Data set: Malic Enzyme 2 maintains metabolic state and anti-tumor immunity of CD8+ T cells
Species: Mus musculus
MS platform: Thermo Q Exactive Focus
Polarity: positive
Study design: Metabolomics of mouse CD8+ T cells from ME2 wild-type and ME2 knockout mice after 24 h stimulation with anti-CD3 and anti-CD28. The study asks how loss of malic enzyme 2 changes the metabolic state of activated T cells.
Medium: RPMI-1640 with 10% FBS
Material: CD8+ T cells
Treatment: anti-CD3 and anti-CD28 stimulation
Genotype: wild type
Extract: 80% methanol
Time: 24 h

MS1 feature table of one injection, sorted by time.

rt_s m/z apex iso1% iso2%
505 190.848 2.0e5 - -
505 512.986 1.5e5 72 -
505 138.907 1.2e5 - -
505 74.096 1.9e6 - -
505 118.123 4.6e5 - -
505 82.945 4.1e5 - -
505 96.922 3.3e5 - -
505 136.062 2.4e5 - -
505 131.118 2.2e5 - -
505 256.821 2.1e5 - -
505 308.763 2.1e5 - -
505 250.804 1.8e5 - -
505 198.862 1.5e5 - -
505 196.865 1.5e5 - -
505 254.824 1.4e5 - -
505 454.110 1.4e5 24 -
505 310.760 1.3e5 - -
505 760.462 1.3e5 92 -
505 112.896 1.3e5 - -
505 498.310 1.3e5 87 -
505 306.766 1.3e5 - -
505 98.919 1.2e5 - -
505 258.818 1.2e5 - -
505 302.196 1.1e5 - -
506 161.024 3.4e5 - -
506 101.071 2.4e5 - -
506 291.045 1.5e5 - -
507 136.048 2.0e5 - -
507 360.324 1.3e5 - -
508 107.967 2.0e5 - -
508 542.337 1.6e5 63 -
508 527.661 1.6e5 82 -
508 172.119 1.3e5 - -
509 528.181 7.7e5 29 5
509 353.117 6.9e5 17 -
509 203.015 2.4e5 - -
509 309.127 2.0e5 - -
509 550.163 1.9e5 27 -
514 170.129 2.3e5 - -
518 142.035 9.5e5 - -
518 188.176 1.5e6 - -
520 86.071 1.5e5 - -
523 128.954 9.1e5 - -
524 188.176 1.7e6 - -
524 181.033 5.4e5 4 -
524 241.204 1.2e5 35 -
524 445.383 1.2e5 - -
525 179.035 1.3e6 - -
525 178.134 2.6e5 - -
526 98.975 9.8e5 - -
526 128.954 7.8e5 - -
528 160.046 1.1e5 - -
534 104.107 1.3e6 - -
535 456.126 1.2e6 22 9
535 111.092 2.3e5 - -
535 140.004 1.5e5 - -
535 220.971 1.5e5 - -
535 396.395 1.5e5 - -
535 345.087 1.3e5 - -
538 478.108 1.6e5 22 -
539 104.107 1.2e6 - -
539 144.927 3.3e5 - -
539 600.552 1.6e5 23 -
540 554.106 3.2e5 28 14
542 162.009 2.7e5 - -
542 164.007 1.5e5 - -
542 300.278 1.7e6 39 -
542 599.549 4.5e5 - -
542 150.112 1.2e5 - -
543 128.954 8.9e5 - -
546 302.196 1.5e5 - -
547 444.380 4.1e5 - -
547 388.317 2.2e5 27 -
548 118.086 1.3e6 - -
548 721.507 1.3e5 49 -
551 88.076 1.1e6 - -
551 158.165 8.3e5 - -
551 90.091 2.2e5 - -
552 165.051 2.2e6 - -
552 129.102 9.5e5 7 -
552 131.118 2.3e5 - -
553 88.076 1.0e6 - -
553 189.179 4.3e5 - -
553 117.139 1.8e5 - -
553 250.981 1.7e5 - -
553 251.139 1.3e5 - -
554 118.086 2.1e6 - -
554 89.107 6.5e5 - -
554 167.013 2.9e5 - -
554 115.123 1.2e5 - -
554 157.170 1.2e5 - -
556 246.170 5.3e5 12 -
556 146.165 3.8e5 11 -
556 195.011 1.7e5 - -
556 143.997 1.2e5 - -
557 335.106 1.4e6 18 4
557 135.003 6.1e5 - -
557 125.986 4.3e5 - -
557 103.123 1.2e5 - -
558 104.071 3.4e5 - -
558 280.992 1.8e5 - -
558 252.015 1.1e5 - -
559 142.035 1.3e6 - -
559 210.989 2.4e5 - -
559 73.084 1.5e5 - -
559 159.168 1.1e5 - -
560 200.176 4.0e5 - -
560 189.007 1.3e5 - -
561 89.107 6.7e5 - -
561 242.100 6.2e5 10 -
561 309.127 5.7e5 18 -
561 375.098 3.6e5 15 -
561 323.003 1.5e5 - -
561 275.110 1.5e5 - -
561 146.081 1.4e5 - -
561 164.092 1.2e5 - -
562 156.150 2.5e5 - -
562 228.999 1.8e5 - -
562 397.080 1.1e5 - -
563 220.118 1.7e6 11 -
563 292.992 1.6e5 - -
564 532.124 2.4e5 26 13
564 222.055 1.9e5 - -
564 431.384 1.7e5 26 -
564 90.055 1.2e5 - -
564 98.975 2.1e6 2 -
564 218.033 3.3e5 - -
564 158.996 2.6e5 - -
564 166.963 1.6e5 - -
564 264.082 1.5e5 - -
565 200.023 1.9e6 - -
565 199.039 4.8e5 - -
565 200.176 4.0e5 - -
565 154.005 3.4e5 - -
565 143.036 2.8e5 10 -
565 187.945 2.2e5 - -
565 202.056 1.8e5 - -
565 134.996 1.3e5 - -
566 166.052 4.3e5 12 -
566 160.045 2.0e5 - -
566 248.966 1.8e5 - -
566 241.049 1.8e5 - -
566 316.001 1.2e5 - -
566 300.024 1.1e5 - -
567 116.986 6.3e5 - -
567 90.977 2.5e5 - -
567 274.975 1.6e5 - -
567 162.005 1.3e5 - -
567 244.932 1.1e5 - -
568 142.035 1.8e6 5 17
568 262.981 1.2e6 6 -
568 198.989 6.7e5 - -
568 184.045 4.7e5 7 -
568 297.991 3.8e5 - -
568 176.023 3.7e5 - -
568 112.978 3.5e5 - -
568 344.985 2.2e5 - -
568 282.013 1.7e5 - -
568 204.940 1.5e5 - -
568 164.007 1.4e5 - -
569 180.978 1.7e6 6 -
569 124.024 6.6e5 - -
569 222.005 4.7e5 - -
569 177.007 3.3e5 - -
569 338.968 3.1e5 - -
569 143.995 3.0e5 - -
569 138.968 2.6e5 - -
569 185.021 1.8e5 - -
569 198.044 1.8e5 - -
569 278.955 1.4e5 - -
569 302.974 1.3e5 - -
569 201.026 1.3e5 - -
569 330.969 1.1e5 - -
570 220.971 3.0e5 - -
570 247.004 2.5e5 - -
570 183.061 2.1e5 - -
570 250.000 1.2e5 - -
571 104.992 2.1e6 3 -
571 178.134 1.6e5 - -
572 246.028 1.8e5 - -
572 139.018 1.2e5 - -
572 313.954 1.2e5 - -
573 269.044 3.7e5 - -
574 174.014 9.6e5 5 -
574 139.050 4.2e5 - -
574 130.050 3.6e5 - -
574 195.996 3.4e5 - -
574 198.087 1.7e5 - -
574 253.067 1.5e5 - -
574 249.016 1.3e5 - -
574 303.056 1.3e5 - -
574 347.020 1.2e5 - -
574 251.124 1.1e5 - -
575 188.071 8.8e5 - -
575 325.038 5.3e5 10 -
575 168.063 1.2e5 - -
576 181.033 1.7e5 - -
582 188.071 1.4e6 11 -
582 181.033 1.8e5 - -
583 205.097 8.6e5 13 -
583 357.088 2.2e5 27 -
584 169.986 1.8e6 - -
584 246.022 1.1e5 - -
585 120.081 2.2e6 - -
585 209.978 1.6e5 - -
585 108.011 1.7e5 - -
585 204.996 1.6e5 - -
585 420.015 1.4e5 - -
586 148.004 1.4e6 - -
586 309.127 7.3e5 15 -
586 375.098 6.8e5 20 -
586 316.982 5.1e5 - -
586 397.080 1.9e5 - -
586 441.997 1.6e5 - -
586 295.000 1.4e5 - -
586 127.021 1.1e5 - -
587 131.118 3.1e5 - -
587 235.129 2.3e5 - -
587 463.979 2.3e5 - -
587 332.956 1.8e5 - -
587 103.054 1.5e5 - -
587 146.118 1.1e5 - -
588 169.986 2.0e6 3 5
588 185.960 3.6e5 - -
588 210.050 3.3e5 11 -
588 401.960 1.3e5 - -
589 254.963 1.8e5 - -
589 251.037 1.5e5 - -
591 253.127 9.9e5 13 -
591 174.124 3.2e5 - -
592 231.145 1.1e6 10 -
592 172.108 1.6e5 - -
594 405.988 1.6e5 - -
595 239.001 1.8e5 - -
595 186.058 1.7e5 - -
595 257.074 1.4e5 - -
595 112.051 1.3e5 - -
596 321.010 7.1e5 8 7
596 266.075 3.2e5 - -
596 468.007 2.5e5 - -
596 269.045 2.3e5 - -
596 386.124 1.7e5 - -
596 299.028 1.7e5 - -
596 336.984 1.6e5 - -
596 161.024 1.6e5 - -
596 282.048 1.5e5 - -
596 281.048 3.4e5 - -
596 195.996 3.2e5 - -
596 282.279 2.5e5 - -
596 341.012 2.5e5 - -
596 623.060 1.8e5 - -
596 250.178 1.4e5 - -
596 557.013 1.4e5 - -
596 84.044 1.4e5 - -
596 413.266 1.3e5 - -
596 466.018 1.2e5 - -
596 281.074 1.1e5 - -
597 174.014 1.6e6 6 -
597 325.038 1.3e6 11 -
597 130.050 6.7e5 - -
597 360.324 5.9e5 23 -
597 152.032 5.4e5 - -
597 240.095 4.5e5 - -
597 476.063 3.4e5 - -
597 410.016 2.5e5 - -
597 189.988 1.8e5 - -
597 430.162 1.7e5 - -
597 382.997 1.6e5 - -
597 304.261 1.5e5 - -
597 244.079 1.5e5 - -
597 621.070 1.4e5 - -
597 347.020 1.2e5 - -
598 472.035 5.0e5 13 -
598 359.124 4.6e5 13 -
598 303.056 3.5e5 20 -
598 122.081 3.2e5 - -
598 627.088 2.3e5 - -
598 408.308 1.7e5 - -
598 115.123 1.5e5 - -
598 617.042 1.2e5 - -
598 425.990 1.2e5 - -
598 178.134 1.2e5 - -
599 288.087 1.7e5 - -
600 98.071 2.2e5 - -
600 258.991 2.1e5 - -
600 392.314 1.3e5 - -
601 104.992 1.9e6 - -
601 188.176 1.7e6 - -
601 115.087 2.5e5 - -
601 137.069 1.3e5 - -
602 72.081 1.7e6 - -
602 238.093 3.5e5 - -
602 260.075 2.8e5 - -
602 276.049 1.5e5 - -
605 158.154 1.2e6 11 -
606 352.321 1.2e5 - -
607 133.105 9.9e5 7 -
607 338.163 1.5e5 - -
607 358.368 1.2e5 - -
607 216.058 1.7e5 - -
607 376.298 1.3e5 - -
607 132.105 1.2e5 - -
608 180.102 2.9e5 - -
608 175.058 2.0e5 - -
608 339.345 1.8e5 - -
608 323.062 1.7e5 - -
608 324.147 1.6e5 - -
608 219.047 1.4e5 - -
609 107.967 2.2e5 - -
610 276.181 1.8e5 - -
611 152.118 3.0e5 - -
613 226.180 1.6e5 - -
614 298.137 1.8e5 - -
614 276.155 1.3e5 - -
615 101.107 2.1e5 - -
616 172.133 1.4e5 - -
617 247.167 2.2e5 - -
617 151.087 1.2e5 - -
618 160.076 6.3e5 12 -
618 138.103 5.1e5 - -
618 177.102 1.5e5 - -
621 107.049 1.8e5 - -
622 198.087 2.7e5 - -
627 158.154 2.0e6 11 -
628 190.097 1.7e5 - -
632 203.053 9.7e5 8 -
632 125.107 1.6e5 - -
632 194.102 1.6e5 - -
632 176.092 1.4e5 - -
633 219.027 2.7e5 - -
633 128.082 2.4e5 - -
633 192.040 2.0e5 - -
634 100.112 5.2e5 - -
634 230.070 2.8e5 - -
635 185.165 2.1e6 11 -
635 188.176 2.0e6 - -
635 176.066 1.9e6 8 -
635 248.080 2.0e5 - -
635 270.062 1.9e5 - -
635 271.096 1.8e5 - -
635 292.044 1.3e5 - -
636 199.180 3.2e5 - -
636 87.092 1.9e5 - -
636 293.078 1.4e5 - -
636 252.052 1.3e5 - -
637 334.055 2.4e5 - -
637 155.118 1.6e5 - -
637 236.074 1.3e5 - -
638 158.118 1.0e6 9 -
638 180.100 1.9e5 - -
638 663.454 1.8e5 - -
638 258.069 1.3e5 - -
640 218.139 2.2e6 10 -
642 142.035 1.6e6 - -
642 147.076 9.0e5 - -
642 117.102 2.3e5 - -
642 237.010 1.3e5 - -
643 140.118 2.0e5 - -
643 88.087 1.3e5 - -
644 118.088 2.1e5 - -
644 181.032 1.2e5 - -
645 123.092 1.7e5 - -
645 159.113 1.6e5 - -
645 162.009 1.5e5 - -
645 184.003 1.3e5 - -
646 254.983 1.8e5 - -
647 142.035 2.0e6 - -
647 120.966 1.6e5 - -
647 172.980 1.3e5 - -
648 176.139 6.3e5 12 -
648 179.035 3.1e5 - -
648 248.966 1.5e5 - -
648 102.034 1.2e5 - -
649 154.005 4.2e5 - -
649 183.061 3.1e5 11 -
649 160.045 2.3e5 - -
650 186.995 1.6e6 - -
650 344.985 1.3e6 10 -
650 198.989 1.1e6 5 -
650 171.149 1.0e6 - -
650 268.998 9.2e5 - -
650 222.005 8.8e5 - -
650 247.004 7.6e5 - -
650 124.024 7.0e5 16 -
650 116.986 6.9e5 - -
650 338.968 6.9e5 - -
650 297.991 6.7e5 9 -
650 184.045 5.4e5 - -
650 166.052 5.3e5 14 -
650 200.176 4.8e5 16 -
650 420.971 4.4e5 - -
650 278.955 3.2e5 - -
650 329.007 3.0e5 - -
650 301.141 2.9e5 20 -
650 300.024 2.9e5 - -
650 426.988 2.9e5 - -
650 274.975 2.7e5 - -
650 282.013 2.6e5 - -
650 360.959 2.5e5 - -
650 198.044 2.2e5 - -
